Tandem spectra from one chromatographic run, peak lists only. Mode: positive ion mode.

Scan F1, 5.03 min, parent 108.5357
'96.0139','100'
'90.9478','55'
'98.9185','53'

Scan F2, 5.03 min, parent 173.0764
'173.0783','100'
'137.0516','34'
'143.0908','31'
'167.9669','29'

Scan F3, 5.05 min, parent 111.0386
'96.0103','100'
'99.0104','88'
'77.9959','78'
'97.0311','75'
'87.0061','68'
'102.0309','64'
'100.0268','59'
'79.0157','44'
'98.9521','25'
'97.0863','19'
'88.9212','18'

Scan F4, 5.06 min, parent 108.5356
'98.5096','100'

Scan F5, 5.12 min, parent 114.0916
'114.0923','100'
'85.4337','47'

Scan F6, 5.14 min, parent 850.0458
'807.9975','100'
'850.0380','57'
'379.9225','56'
'245.9314','49'
'431.9484','49'
'675.9778','48'
'250.9101','47'
'534.8331','47'
'667.3567','46'
'140.0702','42'
'623.8227','41'
'500.7792','39'
'759.8099','39'
'788.2702','38'

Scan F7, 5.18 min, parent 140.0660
'102.9724','100'
'140.0646','57'
'128.0245','56'
'120.9803','47'
'84.9566','39'

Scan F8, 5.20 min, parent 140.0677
'140.0701','100'
'84.9604','39'
'102.9689','32'
'120.9832','30'
'96.0783','23'

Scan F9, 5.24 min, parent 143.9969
'121.9696','100'
'88.0217','90'
'127.0386','84'
'102.9667','64'
'85.0189','28'

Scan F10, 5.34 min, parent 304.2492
'111.1164','100'
'113.0526','94'
'134.1488','51'
'219.0652','50'
'267.2789','44'
'210.9648','40'
'135.1107','38'
'259.1068','36'
'235.2358','35'
'226.9198','31'
'199.1746','29'
'287.9404','27'

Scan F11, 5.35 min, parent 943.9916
'943.9967','100'
'448.8647','22'
'437.1923','20'
'728.6286','13'
'793.0051','13'
'686.1603','13'
'898.8430','13'
'687.1814','12'
'880.8100','12'
'719.5935','11'
'869.5596','11'
'493.1482','11'
'438.1474','10'
'564.9214','10'

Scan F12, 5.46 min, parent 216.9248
'158.1492','100'
'80.9501','85'
'158.1217','56'

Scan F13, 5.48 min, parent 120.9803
'84.9662','100'
'88.0274','81'
'120.9779','79'
'106.8476','69'
'104.0063','64'
'109.0099','54'
'100.1164','39'

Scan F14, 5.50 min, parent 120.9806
'88.0200','100'
'102.9689','96'
'84.9585','90'
'102.0370','80'
'84.9750','51'

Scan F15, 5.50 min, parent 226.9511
'90.9763','100'
'149.0540','56'
'158.9728','53'
'155.1115','31'

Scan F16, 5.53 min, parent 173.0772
'173.0771','100'
'155.1388','25'
'132.9497','24'

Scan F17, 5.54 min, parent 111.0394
'79.0194','100'
'111.0409','67'
'100.0110','63'
'99.0531','57'
'96.0082','52'
'87.0028','50'
'102.0310','50'

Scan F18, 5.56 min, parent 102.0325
'97.0261','100'
'88.0223','81'
'79.0179','46'

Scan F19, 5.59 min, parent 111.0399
'97.0531','100'
'99.0135','78'
'97.0061','71'
'88.0259','62'
'97.0335','21'

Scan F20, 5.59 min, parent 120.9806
'79.0158','100'
'84.9604','51'
'101.0554','28'
'91.0446','23'

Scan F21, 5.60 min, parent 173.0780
'173.0761','100'
'114.0928','55'
'153.9845','52'
'82.0250','21'

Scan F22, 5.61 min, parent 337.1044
'337.1003','100'
'331.2267','51'
'89.0675','46'
'252.9042','41'
'282.9492','37'
'135.0043','25'
'225.0578','25'

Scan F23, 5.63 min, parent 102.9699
'88.0229','100'
'97.0236','46'
'85.9674','38'
'84.9585','36'

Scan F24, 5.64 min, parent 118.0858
'118.0855','100'
'102.0550','8'

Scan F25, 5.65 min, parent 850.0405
'807.9919','100'
'808.0448','47'
'675.9666','46'
'171.9971','37'
'356.0606','34'
'656.7529','30'
'331.3062','29'
'193.1217','28'
'809.0084','28'
'810.0065','27'
'613.6755','26'
'807.0558','25'
'518.9853','24'
'442.9287','23'

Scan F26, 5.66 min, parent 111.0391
'101.0133','100'
'100.0307','68'
'108.0158','68'
'88.0236','63'
'101.0493','61'
'99.0074','58'
'111.0365','24'

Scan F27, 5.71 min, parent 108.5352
'98.5118','100'
'97.5059','43'
'98.5827','9'

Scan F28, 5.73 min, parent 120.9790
'97.0216','100'
'102.9751','95'
'107.0284','78'
'104.0184','71'
'84.9621','45'
'84.9768','29'
'88.9718','24'

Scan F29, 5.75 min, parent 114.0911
'114.0897','100'
'96.0821','13'

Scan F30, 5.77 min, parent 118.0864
'118.0853','100'
'89.8892','2'

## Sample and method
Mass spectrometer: maXis
Method: C18 positive ESI, maXis Q-TOF
Run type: blank
Title: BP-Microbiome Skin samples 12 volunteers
